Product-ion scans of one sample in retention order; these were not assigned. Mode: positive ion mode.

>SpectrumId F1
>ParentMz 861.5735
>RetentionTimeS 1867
  peak_mz      Int.
 607.4012         3
 565.5096         8
 564.5074        44
 563.5041       100
 300.0836         5
 299.0792        31
 205.1441         4
 201.1024        13
 161.1175         5
 147.1017         5
 133.0864         3
 117.0910        11
 115.0758        13
 103.0752        12
 101.0596         9
  99.0806         7
  97.0650         3
  89.0595         8
  87.0438         5
  81.0313         4
  73.0283         3
  59.0494         6

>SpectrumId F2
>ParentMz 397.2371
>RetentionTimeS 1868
  peak_mz      Int.
 397.2387       100
 395.3536        24
 395.2793         8
 394.3518        15
 357.1459         9
 354.3729         8
 352.3580         6
 323.2659         7
 311.2968         8
 287.1270         6
 274.1820         6
 258.1495         9
 233.0635         7
 215.0342        40
 185.0107        11
 183.0056         7
 162.9816        10
 149.0224         7
 121.9646         9
 110.1048         6
 101.0590        12
  98.9842         7

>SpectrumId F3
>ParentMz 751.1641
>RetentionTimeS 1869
  peak_mz      Int.
 751.1707        30
 665.4451        23
 607.4027        25
 549.3615        22
 491.3185        28
 233.1745        28
 219.1600        28
 205.1438        23
 175.1332        31
 161.1172        46
 147.1019        35
 133.0857        22
 117.0911       100
 115.0755        59
 103.0755        91
 101.0598        47
  99.0805        45
  89.0598        49
  87.0803        22
  87.0441        32
  81.0311        33
  59.0491        39

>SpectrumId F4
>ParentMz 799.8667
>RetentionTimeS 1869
  peak_mz      Int.
 709.4706        22
 651.4286        23
 589.5200        42
 549.3615        24
 491.3192        24
 236.0298        33
 233.1742        26
 219.1594        31
 205.1436        27
 175.1334        34
 173.1175        25
 161.1172        42
 147.1016        40
 117.0912       100
 115.0755        69
 103.0755        89
 101.0959        24
 101.0597        49
  99.0806        46
  89.0598        48
  81.0312        30
  59.0490        44

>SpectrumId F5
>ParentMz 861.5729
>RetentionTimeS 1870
  peak_mz      Int.
 651.4287         4
 565.5103        10
 564.5065        41
 563.5037       100
 300.0825         5
 299.0791        30
 281.0691         3
 239.2374         3
 201.1025        13
 161.1173         5
 147.1017         4
 117.0914         9
 115.0753         8
 103.0753        11
 101.0597         8
  99.0804         7
  97.0645         3
  89.0600         7
  87.0441         5
  81.0313         4
  73.0285         4
  59.0489         5

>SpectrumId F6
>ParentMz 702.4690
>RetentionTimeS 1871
  peak_mz      Int.
 607.4038        19
 563.5032        35
 563.3768        20
 505.3345        23
 491.3194        23
 447.2921        22
 233.1753        26
 205.1441        20
 175.1329        28
 161.1174        30
 147.1017        28
 117.0910       100
 115.0756        48
 103.0754        72
 101.0597        36
  99.0805        39
  89.0599        53
  87.0806        24
  87.0439        26
  81.0310        39
  73.0286        27
  59.0491        38

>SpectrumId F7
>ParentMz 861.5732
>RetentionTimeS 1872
  peak_mz      Int.
 593.3878         3
 565.5103         9
 564.5073        44
 563.5037       100
 300.0831         4
 299.0795        30
 281.0698         3
 239.2371         3
 201.1025        13
 161.1172         4
 147.1019         4
 117.0911         9
 115.0754         9
 103.0754        10
 101.0601         5
  99.0802         6
  97.0648         4
  89.0595         7
  87.0441         5
  81.0309         5
  73.0284         3
  59.0490         5

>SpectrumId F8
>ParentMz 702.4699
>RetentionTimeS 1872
  peak_mz      Int.
 665.4451        24
 607.4033        24
 563.5047        36
 491.3203        21
 447.2932        27
 433.2774        22
 233.1750        27
 219.1597        22
 205.1438        23
 175.1329        36
 161.1173        32
 147.1016        25
 117.0912       100
 115.0753        44
 103.0753        67
 101.0599        35
  99.0805        34
  89.0598        55
  87.0441        30
  81.0311        41
  73.0282        24
  59.0490        43

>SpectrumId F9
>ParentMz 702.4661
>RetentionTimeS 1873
  peak_mz      Int.
 607.4032        21
 563.5046        31
 505.3356        21
 491.3198        24
 447.2933        21
 233.1752        22
 205.1438        21
 175.1332        29
 161.1172        32
 147.1017        26
 117.0911       100
 115.0755        41
 103.0755        74
 101.0964        21
 101.0598        34
  99.0807        36
  89.0598        48
  87.0806        19
  87.0439        26
  81.0311        41
  73.0282        22
  59.0491        49

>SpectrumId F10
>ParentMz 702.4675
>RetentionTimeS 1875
  peak_mz      Int.
 563.5028        29
 549.3617        20
 505.3358        20
 491.3182        21
 433.2766        19
 233.1747        21
 219.1591        22
 205.1438        20
 175.1331        25
 161.1172        26
 147.1021        26
 117.0911       100
 115.0757        40
 103.0754        65
 101.0961        18
 101.0598        26
  99.0804        29
  89.0598        44
  87.0806        18
  87.0442        25
  81.0312        32
  59.0493        29

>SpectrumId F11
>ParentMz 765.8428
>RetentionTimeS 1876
  peak_mz      Int.
 765.8453       100
 607.4024        20
 549.3613        20
 233.1748        22
 219.1600        20
 205.1438        19
 175.1329        31
 173.1175        20
 161.1178        36
 147.1021        33
 133.0862        20
 117.0911        85
 115.0752        53
 103.0755        65
 101.0599        47
  99.0805        45
  89.0597        47
  87.0806        24
  87.0442        28
  81.0313        28
  73.0285        21
  59.0493        33

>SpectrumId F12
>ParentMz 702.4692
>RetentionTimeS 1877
  peak_mz      Int.
 702.4764        20
 607.4042        22
 563.5038        28
 549.3615        19
 505.3358        24
 491.3197        22
 447.2927        26
 233.1753        26
 175.1333        30
 161.1173        29
 147.1020        30
 133.0860        20
 117.0910       100
 115.0756        35
 103.0754        74
 101.0962        19
 101.0599        31
  99.0804        29
  89.0599        41
  87.0441        23
  81.0313        34
  59.0490        40

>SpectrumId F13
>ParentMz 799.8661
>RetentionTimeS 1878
  peak_mz      Int.
 607.4049        25
 589.5199        36
 491.3209        23
 236.0301        37
 233.1758        24
 219.1596        28
 205.1435        22
 175.1333        34
 161.1176        49
 147.1016        33
 133.0861        24
 117.0911       100
 115.0756        70
 103.0756        82
 101.0960        23
 101.0599        49
  99.0805        49
  89.0599        47
  87.0806        28
  87.0442        28
  81.0312        36
  59.0490        37

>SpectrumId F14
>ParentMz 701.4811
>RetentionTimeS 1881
  peak_mz      Int.
 701.4807        87
 665.4429        26
 621.4190        26
 607.4033        24
 563.5043        26
 563.3763        25
 549.3604        28
 505.3339        25
 447.2929        29
 389.2509        30
 161.1177        27
 129.0914        27
 117.0910       100
 115.0753        58
 103.0756        82
 101.0598        60
  99.0805        41
  89.0599        77
  87.0441        43
  81.0311        60
  73.0284        39
  59.0489        63

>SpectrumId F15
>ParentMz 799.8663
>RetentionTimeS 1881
  peak_mz      Int.
 651.4287        26
 607.4028        27
 593.3873        27
 589.5189        42
 549.3619        25
 491.3192        29
 236.0301        40
 233.1753        28
 219.1593        38
 205.1438        25
 175.1327        38
 161.1174        45
 147.1013        37
 117.0910       100
 115.0758        73
 103.0757        88
 101.0599        58
  99.0806        43
  89.0599        47
  87.0443        30
  81.0312        32
  59.0490        39

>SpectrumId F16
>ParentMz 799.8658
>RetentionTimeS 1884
  peak_mz      Int.
 799.8691        28
 709.4709        27
 607.4045        26
 589.5198        35
 549.3614        25
 491.3191        25
 236.0301        29
 219.1596        26
 175.1334        37
 161.1175        44
 147.1019        37
 133.0861        25
 117.0912       100
 115.0754        64
 103.0755        85
 101.0966        24
 101.0599        59
  99.0808        48
  89.0597        50
  87.0440        25
  81.0310        33
  59.0490        44

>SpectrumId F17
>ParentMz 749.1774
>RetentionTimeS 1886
  peak_mz      Int.
 665.4451        24
 607.4027        27
 563.3774        23
 549.3612        25
 491.3193        29
 433.2776        26
 219.1595        25
 205.1441        27
 175.1330        40
 161.1174        52
 147.1018        34
 117.0911       100
 115.0756        62
 103.0754        92
 101.0599        53
  99.0805        49
  89.0598        51
  87.0804        24
  87.0441        36
  81.0312        41
  73.0285        29
  59.0490        50

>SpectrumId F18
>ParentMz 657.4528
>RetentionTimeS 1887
  peak_mz      Int.
 657.4554       100
 607.4026        10
 549.3608        11
 505.3367        10
 491.3183        10
 447.2941        17
 433.2773        10
 389.2517        12
 375.2347         8
 233.1751        12
 117.0910        35
 115.0754        15
 103.0754        33
 101.0598        14
  99.0801        14
  89.0598        24
  87.0810         8
  87.0441        14
  85.0646         9
  81.0311        21
  73.0284        13
  59.0489        22

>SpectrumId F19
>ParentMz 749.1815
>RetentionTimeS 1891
  peak_mz      Int.
 665.4464        24
 549.3610        28
 505.3349        23
 433.2777        23
 233.1754        28
 219.1600        26
 205.1433        23
 175.1332        33
 161.1172        43
 147.1019        33
 133.0864        23
 117.0913       100
 115.0756        58
 103.0756        79
 101.0963        21
 101.0596        41
  99.0805        48
  89.0598        51
  87.0804        26
  87.0442        29
  81.0313        33
  59.0490        40

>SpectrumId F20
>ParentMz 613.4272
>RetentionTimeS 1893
  peak_mz      Int.
 613.4287       100
 549.4499         7
 491.3220         4
 389.2514         4
 375.2364         4
 370.3161         4
 369.3122         9
 352.2846         7
 351.3012        14
 333.2913         4
 133.0858         5
 117.0915         7
 115.0863        24
 115.0752         5
 103.0750        14
 101.0597         4
  89.0597         9
  87.0439         6
  81.0311         8
  73.0285         5
  70.0646         4
  59.0489        11

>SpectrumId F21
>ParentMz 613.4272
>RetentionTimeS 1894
  peak_mz      Int.
 613.4288       100
 549.4494         7
 491.3212         4
 447.2938         5
 433.2758         4
 389.2492         4
 369.3113        11
 352.2862         6
 351.3009        14
 333.2901         5
 117.0908         9
 115.0869        21
 115.0753         9
 103.0755        13
 101.0712         4
 101.0596         6
  89.0599         7
  87.0440         4
  85.0649         4
  81.0312        10
  73.0286         4
  59.0487        10

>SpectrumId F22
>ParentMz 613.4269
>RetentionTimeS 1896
  peak_mz      Int.
 613.4299       100
 611.5366         5
 549.4535         8
 477.3022         5
 433.2776         5
 375.2349         5
 369.3120         7
 352.3016         7
 352.2874         6
 351.3007        17
 147.1014         5
 117.0910        12
 115.0868        14
 115.0748         9
 103.0752        16
 101.0605         8
  99.0809         8
  89.0603        10
  87.0808         5
  87.0445         6
  81.0312         9
  59.0490        10

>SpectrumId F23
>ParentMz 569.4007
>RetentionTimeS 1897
  peak_mz      Int.
 569.4028       100
 535.4768         4
 505.3524         5
 357.2905         5
 356.2887        31
 355.2844        88
 341.2699        10
 239.2376         3
 133.0860         4
 117.0911         7
 111.1175         4
 109.1014         4
 103.0748         8
 101.0702         4
 101.0598         4
  99.0805         3
  95.0857         6
  89.0597         9
  87.0436         5
  83.0854         4
  81.0310         5
  73.0283         5

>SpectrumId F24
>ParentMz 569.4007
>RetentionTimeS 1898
  peak_mz      Int.
 569.4033       100
 535.4741         4
 521.3466         3
 505.3412         3
 389.2517         3
 357.2897         4
 356.2886        17
 355.2853        62
 341.2687         5
 311.2564         4
 125.1334         3
 117.0908         7
 115.0764         3
 103.0762         8
 101.0705         4
 101.0586         3
  95.0863         4
  89.0599         9
  83.0849         3
  81.0698         3
  81.0310         5
  59.0487         5

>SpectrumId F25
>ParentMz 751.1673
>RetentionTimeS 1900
  peak_mz      Int.
 751.1703        72
 665.4459        22
 651.4291        21
 607.4045        25
 549.3605        25
 491.3202        24
 433.2784        22
 233.1750        23
 219.1590        21
 175.1332        35
 161.1178        40
 147.1018        36
 117.0911       100
 115.0755        58
 103.0756        74
 101.0964        22
 101.0598        41
  99.0804        46
  89.0599        45
  87.0440        24
  81.0311        38
  59.0490        38

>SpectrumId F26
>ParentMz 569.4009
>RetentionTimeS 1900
  peak_mz      Int.
 569.4036       100
 491.3184         4
 375.2362         3
 356.2892         8
 355.2847        20
 123.1162         3
 117.0904         4
 115.0753         4
 111.1170         3
 103.0757         9
 101.0595        11
  99.0802         4
  95.0857         4
  89.0594         6
  87.0442         5
  83.0859         3
  81.0695         5
  81.0310         6
  73.0283         5
  71.0857         5
  69.0715         3
  59.0487         6

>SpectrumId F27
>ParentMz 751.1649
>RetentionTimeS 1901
  peak_mz      Int.
 751.1707        85
 665.4457        28
 607.4032        27
 549.3608        28
 491.3192        27
 433.2783        27
 233.1754        26
 219.1597        27
 175.1333        44
 161.1177        43
 147.1016        34
 133.0858        25
 117.0913       100
 115.0756        63
 103.0756        85
 101.0961        24
 101.0600        49
  99.0806        47
  89.0599        55
  87.0440        30
  81.0313        51
  59.0489        42

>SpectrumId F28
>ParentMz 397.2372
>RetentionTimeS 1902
  peak_mz      Int.
 397.2394       100
 395.3541         5
 395.2309         4
 394.3437        23
 357.1493         9
 311.2949         6
 272.2013         4
 259.1705         4
 240.0998         5
 233.1110         4
 225.0653         4
 216.0384         5
 215.0357        12
 213.0106         4
 191.1152         4
 163.1078         4
 130.1545         4
 116.0503         4
 109.0997         6
  95.0486         4
  85.1017         6
  82.0763         4

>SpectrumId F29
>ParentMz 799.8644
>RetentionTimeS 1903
  peak_mz      Int.
 799.8683        37
 651.4294        23
 607.4033        24
 589.5198        22
 549.3615        22
 491.3205        23
 236.0303        25
 233.1744        22
 219.1591        21
 175.1333        30
 161.1175        39
 147.1017        29
 117.0912       100
 115.0753        61
 103.0755        83
 101.0597        42
  99.0805        44
  89.0600        43
  87.0804        22
  87.0439        23
  81.0312        27
  59.0490        38

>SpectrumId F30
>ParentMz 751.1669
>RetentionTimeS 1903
  peak_mz      Int.
 751.1698        94
 665.4454        25
 651.4291        27
 607.4035        30
 593.3871        27
 549.3619        29
 491.3191        26
 447.2929        24
 219.1595        26
 205.1444        24
 175.1329        39
 161.1178        41
 147.1017        32
 117.0912       100
 115.0754        48
 103.0755        85
 101.0600        44
  99.0805        46
  89.0599        60
  87.0442        29
  81.0313        33
  59.0493        43

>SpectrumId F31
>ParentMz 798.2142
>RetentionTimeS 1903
  peak_mz      Int.
 665.4449        24
 651.4277        28
 607.4041        29
 593.3895        24
 491.3197        25
 236.0297        27
 233.1748        24
 219.1592        24
 205.1432        27
 175.1327        40
 173.1177        25
 161.1174        49
 147.1015        35
 117.0911       100
 115.0756        70
 103.0756        83
 101.0597        50
  99.0806        46
  89.0599        39
  87.0442        25
  81.0313        35
  59.0491        38

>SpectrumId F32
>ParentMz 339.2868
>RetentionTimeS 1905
  peak_mz      Int.
 339.2867       100
 320.1814         3
 301.1420         4
 299.0613        12
 296.3365         3
 281.0504         3
 277.1230         3
 275.1573         3
 253.1904         3
 245.9003         3
 228.0632         3
 226.1577         3
 221.1302         3
 184.8890         3
 115.9651         3
 102.0901         3
  95.0850         5
  85.1001         5
  71.0850         5
  69.0699         7
  69.0325         3
  67.0538         5

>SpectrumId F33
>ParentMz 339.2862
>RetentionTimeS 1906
  peak_mz      Int.
 339.2873       100
 337.2346         2
 313.1433         3
 299.0606         9
 285.1834         2
 267.2030         3
 256.2638         9
 243.0733         3
 225.1104         2
 204.0648         3
 186.0858         2
 136.1201         2
 125.0564         2
 111.0791         2
 109.1023         4
 109.0646         2
 101.0702         2
  90.9762         5
  83.0853         5
  83.0486         2
  81.0698         4
  69.0701         2

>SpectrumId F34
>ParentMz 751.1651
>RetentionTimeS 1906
  peak_mz      Int.
 751.1708       100
 723.4874        25
 709.4694        25
 665.4456        29
 607.4031        35
 549.3612        29
 491.3202        28
 233.1755        28
 219.1595        28
 175.1335        35
 161.1172        46
 147.1018        30
 117.0913        96
 115.0756        48
 103.0755        90
 101.0960        26
 101.0600        42
  99.0805        46
  89.0598        64
  87.0442        39
  81.0311        42
  59.0490        45

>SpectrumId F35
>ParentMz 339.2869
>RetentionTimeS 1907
  peak_mz      Int.
 339.2882       100
 337.2687         2
 300.0581         2
 299.0618         3
 296.2629         2
 284.2964         3
 256.0973         2
 234.1109         2
 225.0428         2
 207.0603         2
 142.9390         3
 139.9870         3
 120.0433         2
 113.1302         2
 102.0911         4
  97.1016         2
  95.0872         2
  88.0753         3
  85.0648         2
  83.0859         3
  80.9482         2
  71.0852         3

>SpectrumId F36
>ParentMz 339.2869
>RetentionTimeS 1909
  peak_mz      Int.
 339.2874       100
 337.2351         2
 321.3187         2
 284.2946         1
 274.2187         2
 257.2667         2
 256.2663         2
 236.1301         1
 225.0465         1
 215.1516         1
 211.2073         1
 186.0538         2
 167.1034         2
 146.0599         1
 128.1076         1
 126.0553         1
 111.1180         3
 107.0859         2
 105.0680         1
 101.0707         2
  97.1021         2
  88.0762         3

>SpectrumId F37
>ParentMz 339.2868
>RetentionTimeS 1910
  peak_mz      Int.
 339.2875       100
 312.1777         1
 307.1773         2
 301.0757         2
 292.2612         1
 287.2217         1
 284.2934         2
 275.1559         1
 253.1375         1
 226.8853         1
 197.0831         3
 189.1276         2
 182.0223         2
 102.0917         3
  97.1005         4
  95.0865         2
  88.0740         2
  81.0696         2
  76.0369         1
  71.0851         3
  69.0700         3
  67.0551         2

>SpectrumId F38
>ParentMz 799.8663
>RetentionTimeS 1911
  peak_mz      Int.
 799.8685        57
 665.4451        31
 651.4291        28
 607.4027        31
 549.3615        31
 491.3199        31
 236.0296        26
 219.1590        29
 205.1436        26
 175.1329        38
 161.1176        55
 147.1020        34
 133.0859        27
 117.0911       100
 115.0756        68
 103.0755        87
 101.0599        52
  99.0805        60
  89.0600        57
  87.0805        27
  81.0313        29
  59.0491        35

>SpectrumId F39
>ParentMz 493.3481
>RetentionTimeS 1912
  peak_mz      Int.
 493.3512       100
 491.2961         5
 491.2442         2
 423.2361         2
 395.2206         2
 378.3152         2
 368.2968         2
 360.0272         2
 359.0256         3
 313.2731         2
 251.1649         2
 251.1210         2
 237.0813         3
 223.0636         2
 214.8899        10
 211.0909         2
 197.0412         1
 195.1001         2
 148.0017         1
 101.0701         4
  89.0605         2
  71.0846         2

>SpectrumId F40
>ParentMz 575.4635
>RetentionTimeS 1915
  peak_mz      Int.
 575.4651       100
 573.5144         5
 573.4379         5
 572.4011         5
 505.3500        10
 493.3487         5
 491.3196         6
 433.2763         6
 419.2602         6
 283.2637         7
 233.1768         6
 205.1432         5
 117.0925        10
 103.0744        10
 101.0702         6
  89.0598         6
  87.0437         8
  85.0648         4
  81.0697         6
  81.0312        12
  73.0282         9
  59.0491         9

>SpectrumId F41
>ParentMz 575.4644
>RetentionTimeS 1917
  peak_mz      Int.
 575.4651       100
 573.4012         5
 549.3615         5
 505.3361         4
 493.3524         6
 447.2948         4
 445.2762         4
 433.2784         4
 375.2344         5
 283.2634         5
 244.1693         3
 117.0916        11
 103.0755        12
 101.0718         3
  97.1014         4
  97.0652         3
  89.0596         8
  88.0756         4
  81.0693         3
  81.0302        12
  73.0288         7
  59.0492        19

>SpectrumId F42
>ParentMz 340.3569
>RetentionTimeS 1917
  peak_mz      Int.
 340.3583       100
 338.2828         3
 301.0590         1
 299.0605         3
 298.3050         1
 281.0504         2
 263.0817         1
 257.2671         2
 256.2648         2
 242.2494         1
 205.1146         1
 200.0625         1
 186.1878         3
 155.1428         1
 139.9859         1
 111.1177         1
 102.0923         1
  95.0865         1
  88.0762         3
  83.0855         2
  71.0851         2
  69.0703         2

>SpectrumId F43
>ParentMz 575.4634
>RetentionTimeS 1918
  peak_mz      Int.
 575.4651       100
 573.4843         5
 573.3870         4
 433.2770         7
 389.2523         4
 375.2353         5
 331.2091         3
 329.1927         3
 283.2652         5
 219.1589         4
 147.1001         4
 133.0868         5
 117.0919        11
 115.0751         5
 103.0758         8
 101.0722         9
 101.0605         8
  99.0805        10
  89.0598        11
  81.0311         6
  73.0277         6
  59.0489        11

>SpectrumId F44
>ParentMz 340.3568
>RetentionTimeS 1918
  peak_mz      Int.
 340.3575       100
 338.2839         3
 324.1501         1
 299.0620         5
 281.0482         1
 247.0487         2
 242.2487         1
 163.1504         1
 163.1120         1
 139.1148         1
 130.1218         1
 111.1150         1
 102.0910         2
  95.0867         1
  88.0756         3
  85.0994         1
  81.0701         3
  74.0595         2
  72.0806         1
  71.0489         1
  69.0694         4
  60.0434         1

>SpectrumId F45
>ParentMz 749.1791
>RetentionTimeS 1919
  peak_mz      Int.
 709.4698        26
 665.4457        31
 607.4035        31
 549.3616        27
 505.3362        25
 491.3190        31
 447.2928        25
 233.1753        25
 219.1598        24
 175.1331        40
 161.1178        41
 147.1017        29
 117.0911       100
 115.0753        48
 103.0754        67
 101.0599        41
  99.0803        45
  89.0599        51
  87.0805        26
  87.0441        30
  81.0313        48
  59.0491        41

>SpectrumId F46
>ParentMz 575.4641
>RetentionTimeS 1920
  peak_mz      Int.
 575.4652       100
 573.5111         3
 573.3981         6
 549.3539         4
 491.3177         3
 477.3046         6
 447.2921         6
 389.2525         4
 313.1964         3
 283.2645         9
 282.2779         3
 269.2497         6
 117.0911         7
 109.1012         6
 103.0762        13
 101.0704         4
 101.0598         5
  99.0799         4
  87.0441         8
  85.0650         5
  81.0307        12
  59.0494         8

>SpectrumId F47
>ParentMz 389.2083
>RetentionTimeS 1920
  peak_mz      Int.
 389.2097       100
 387.2687         5
 387.2505        11
 386.2916        10
 323.1550         5
 305.1347         6
 299.1971         5
 296.3308        25
 257.1074         5
 245.1172         5
 234.8934         5
 233.0457         6
 229.9399         5
 223.0728         5
 220.0185         5
 196.0750         5
 149.0236        24
 129.0898         6
 113.0736         5
  97.1022         5
  91.0551        30
  89.0591         5

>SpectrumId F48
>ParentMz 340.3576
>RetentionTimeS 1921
  peak_mz      Int.
 340.3580       100
 338.2838         2
 338.2125         1
 299.0612         3
 282.0486         1
 281.0520         1
 242.2482         2
 200.2061         1
 186.1848         1
 186.0543         1
 123.1165         1
 121.1009         1
 116.1078         1
 103.0951         1
 102.0920         2
  90.9766         1
  88.0762         4
  85.1019         1
  81.0698         1
  74.0585         1
  71.0853         1
  69.0698         1

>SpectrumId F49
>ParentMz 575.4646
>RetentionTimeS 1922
  peak_mz      Int.
 575.4649       100
 573.5226         3
 572.3993         3
 505.3454         3
 494.3545         3
 491.3143         3
 447.3061         3
 357.2225         2
 331.2062         3
 283.2629         6
 117.0916         6
 115.0747         4
 103.0756         6
 101.0713         5
 101.0594         5
  97.1007         3
  89.0592         4
  87.0439         5
  81.0706         3
  81.0309         5
  73.0287         5
  59.0492         7

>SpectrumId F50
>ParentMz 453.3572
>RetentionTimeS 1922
  peak_mz      Int.
 453.3573        20
 451.3093         9
 450.3270         8
 410.4346        11
 397.3245         8
 225.2235        10
 155.1058        10
 137.1317         8
 123.1176         9
 110.1030        10
 109.1013       100
 101.0701        11
  95.0858        61
  89.0797         9
  88.0754        14
  85.1008        14
  83.0859        11
  81.0696        22
  71.0855        38
  70.0732         8
  69.0695        18
  67.0543        40

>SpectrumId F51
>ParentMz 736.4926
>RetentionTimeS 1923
  peak_mz      Int.
 665.4451        19
 607.4037        20
 549.3625        27
 505.3356        22
 491.3187        24
 447.2931        20
 433.2777        19
 233.1748        30
 219.1599        18
 175.1331        28
 161.1176        33
 147.1019        21
 117.0913       100
 115.0754        48
 103.0753        64
 101.0597        35
  99.0806        36
  89.0598        37
  87.0443        23
  81.0311        31
  73.0283        18
  59.0490        31

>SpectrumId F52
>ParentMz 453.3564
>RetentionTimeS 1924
  peak_mz      Int.
 453.3589        11
 451.3053         7
 397.2404         7
 371.1602         7
 323.1109         8
 173.1164        18
 155.1064        20
 149.1320         7
 123.1169         8
 111.1171         8
 109.1012       100
 107.0837         9
  95.0861        27
  91.0550        12
  88.0763        20
  85.1015        27
  83.0862        15
  81.0697        20
  71.0857        26
  69.0695        11
  68.0581         7
  67.0543        34

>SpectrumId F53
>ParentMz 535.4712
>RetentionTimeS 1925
  peak_mz      Int.
 535.4712         7
 533.3314         3
 532.3916         3
 299.0635         3
 282.2825         3
 237.2214         3
 216.8851        19
 215.8908         4
 214.8896       100
 135.1177         3
 123.1174         3
 121.1013         4
 109.1012         5
  97.1002         4
  95.0861        15
  93.0688         4
  85.1012         3
  83.0864         4
  81.0703         9
  71.0852         3
  69.0698         6
  67.0546         3

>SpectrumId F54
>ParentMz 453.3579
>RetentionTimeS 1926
  peak_mz      Int.
 453.3590        24
 451.3124        11
 451.2424        10
 389.2125         8
 229.2367         8
 207.2103        10
 155.1046        14
 123.1176        15
 119.0844        11
 110.1047         9
 109.1013       100
 101.0707         8
  97.1003        21
  95.0862        33
  89.0593         8
  85.1006        12
  85.0640         8
  83.0861        10
  81.0701        25
  71.0857        12
  69.0699        22
  67.0543        44

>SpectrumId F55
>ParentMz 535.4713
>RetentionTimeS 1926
  peak_mz      Int.
 535.4732        12
 383.0753         4
 369.0625         6
 237.2217         8
 219.2096         5
 216.8850        19
 215.8903         5
 214.8895       100
 135.1173         6
 123.1164         6
 121.1007         4
 111.1167         4
 109.1010        13
 101.0720         3
  97.1014        13
  95.0856        21
  93.0694         4
  85.1011         8
  83.0853        11
  81.0697        19
  69.0698        12
  67.0535         8

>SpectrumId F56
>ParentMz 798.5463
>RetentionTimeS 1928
  peak_mz      Int.
 709.4705        32
 665.4456        30
 651.4283        30
 607.4031        34
 593.3871        30
 549.3605        32
 535.3457        27
 491.3185        29
 233.1753        29
 219.1590        30
 175.1329        41
 161.1174        46
 147.1015        29
 117.0913       100
 115.0755        69
 103.0755        85
 101.0597        53
  99.0805        56
  89.0598        50
  87.0439        32
  81.0312        43
  59.0490        43

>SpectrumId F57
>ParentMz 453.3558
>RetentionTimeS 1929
  peak_mz      Int.
 453.3564        18
 451.3937        14
 411.4392        11
 410.4380         8
 395.2205        10
 315.1618         6
 301.2578         8
 229.1445         9
 155.1067        20
 123.1180         7
 119.0858         9
 110.1051        23
 109.1014       100
  95.0858        42
  89.0593         9
  85.1020        16
  83.0855        24
  81.0702        39
  71.0859        21
  69.0700        33
  67.0541        58
  57.0701         8

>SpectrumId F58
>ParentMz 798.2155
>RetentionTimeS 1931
  peak_mz      Int.
 709.4703        27
 665.4443        28
 651.4302        25
 607.4031        28
 593.3864        24
 549.3631        32
 491.3201        32
 433.2781        25
 175.1330        36
 173.1176        27
 161.1172        43
 147.1018        35
 117.0913       100
 115.0755        69
 103.0755        77
 101.0963        28
 101.0598        48
  99.0805        63
  89.0597        51
  87.0439        31
  81.0311        42
  59.0490        40

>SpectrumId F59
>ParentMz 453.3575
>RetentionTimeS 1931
  peak_mz      Int.
 453.3625        24
 397.3242        15
 395.2159        16
 155.1051        12
 123.1165        20
 111.1176        11
 110.1062         9
 109.1011       100
 102.0548        13
 101.0598         8
  97.1007        12
  95.0858        66
  93.0703        13
  88.0759        13
  87.0444         8
  85.1012        23
  83.0849        26
  81.0692        26
  71.0857        49
  69.0698        24
  67.0545        54
  57.0690        15

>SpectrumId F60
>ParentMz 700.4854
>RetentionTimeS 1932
  peak_mz      Int.
 698.4879        35
 621.4188        25
 607.4020        27
 563.3784        27
 549.3607        26
 505.3358        30
 491.3197        31
 447.2936        30
 389.2525        31
 233.1750        32
 186.1243        31
 175.1331        28
 161.1173        32
 117.0915       100
 115.0755        43
 103.0756        63
 101.0597        29
  99.0803        38
  89.0598        48
  87.0440        32
  81.0311        58
  59.0492        36

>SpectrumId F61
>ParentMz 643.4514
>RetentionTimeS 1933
  peak_mz      Int.
 607.4050         4
 577.4697         7
 576.4683        39
 575.4655       100
 563.3780         4
 505.3375         7
 491.3188         5
 447.2946         7
 433.2788         5
 389.2517         8
 233.1752         6
 117.0908        13
 115.0760         7
 103.0754         9
 101.0596         8
  99.0805         6
  90.9764        13
  89.0601         8
  87.0437         5
  81.0313        10
  73.0288         4
  59.0492         8

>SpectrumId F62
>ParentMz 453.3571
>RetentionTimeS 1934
  peak_mz      Int.
 453.3584        19
 451.2453         9
 413.2671        21
 410.4314        16
 188.0451         8
 155.1079        20
 137.1329        11
 123.1170        26
 111.1168        13
 109.1009        99
 107.0863         8
  97.1026        18
  95.0862        46
  89.0587        12
  85.1014        22
  85.0658        11
  83.0850        24
  81.0696        40
  71.0861        17
  69.0699        34
  68.0572        12
  67.0540       100

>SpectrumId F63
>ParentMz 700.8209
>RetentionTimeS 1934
  peak_mz      Int.
 665.4440        37
 607.4026        36
 563.3763        34
 505.3353        39
 491.3191        33
 447.2918        42
 233.1755        37
 186.1239        43
 175.1330        38
 161.1181        34
 147.1017        34
 129.0911        35
 117.0911       100
 115.0754        54
 103.0755        75
 101.0598        34
  99.0804        48
  89.0598        57
  87.0440        38
  81.0312        72
  73.0283        35
  59.0491        43

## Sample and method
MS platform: maXis
Sample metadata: run type: blank
Data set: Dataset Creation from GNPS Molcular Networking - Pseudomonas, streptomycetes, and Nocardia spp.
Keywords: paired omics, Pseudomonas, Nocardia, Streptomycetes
